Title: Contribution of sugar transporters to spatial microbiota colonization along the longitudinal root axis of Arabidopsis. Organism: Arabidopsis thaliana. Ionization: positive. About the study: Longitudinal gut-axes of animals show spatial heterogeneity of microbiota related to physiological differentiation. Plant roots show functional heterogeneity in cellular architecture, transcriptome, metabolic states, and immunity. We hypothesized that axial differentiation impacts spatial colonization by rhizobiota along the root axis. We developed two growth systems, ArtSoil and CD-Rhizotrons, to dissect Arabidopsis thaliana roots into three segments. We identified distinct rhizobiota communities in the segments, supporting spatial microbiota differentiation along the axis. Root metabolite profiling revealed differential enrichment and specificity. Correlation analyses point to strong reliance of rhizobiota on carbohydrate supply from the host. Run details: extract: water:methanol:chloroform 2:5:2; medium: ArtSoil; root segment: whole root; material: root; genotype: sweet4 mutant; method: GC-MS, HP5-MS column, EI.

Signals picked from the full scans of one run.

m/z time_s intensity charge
144.0 813 4.9e3 -
61.0 813 4.6e3 -
174.0 813 3.7e3 -
202.1 813 3.4e3 -
70.0 813 3.2e3 -
141.0 813 3.1e3 -
167.0 813 2.8e3 -
213.0 813 2.7e3 -
90.0 813 2.6e3 -
200.1 813 2.5e3 -
304.1 813 1.8e3 -
362.2 814 1.3e4 -
216.1 814 9.8e3 -
83.0 814 9.1e3 -
228.1 814 8.4e3 -
244.1 814 8.2e3 -
344.2 814 7.4e3 -
140.0 814 7.4e3 -
113.0 814 7.2e3 -
272.1 814 7.1e3 -
258.1 814 6.8e3 -
221.1 814 6.4e3 -
154.1 814 6.3e3 -
231.1 814 6.3e3 -
291.1 814 5.3e3 -
363.2 814 5.2e3 -
89.0 814 4.3e3 -
150.0 814 3.6e3 -
86.0 814 3.5e3 -
303.1 814 3.5e3 -
98.0 814 3.5e3 -
119.0 814 3.3e3 -
118.0 814 3.2e3 -
99.0 814 2.9e3 -
183.0 814 2.8e3 -
153.0 814 2.8e3 -
214.0 814 2.7e3 -
160.0 814 2.5e3 -
364.1 814 2.4e3 1
329.1 814 2.1e3 -
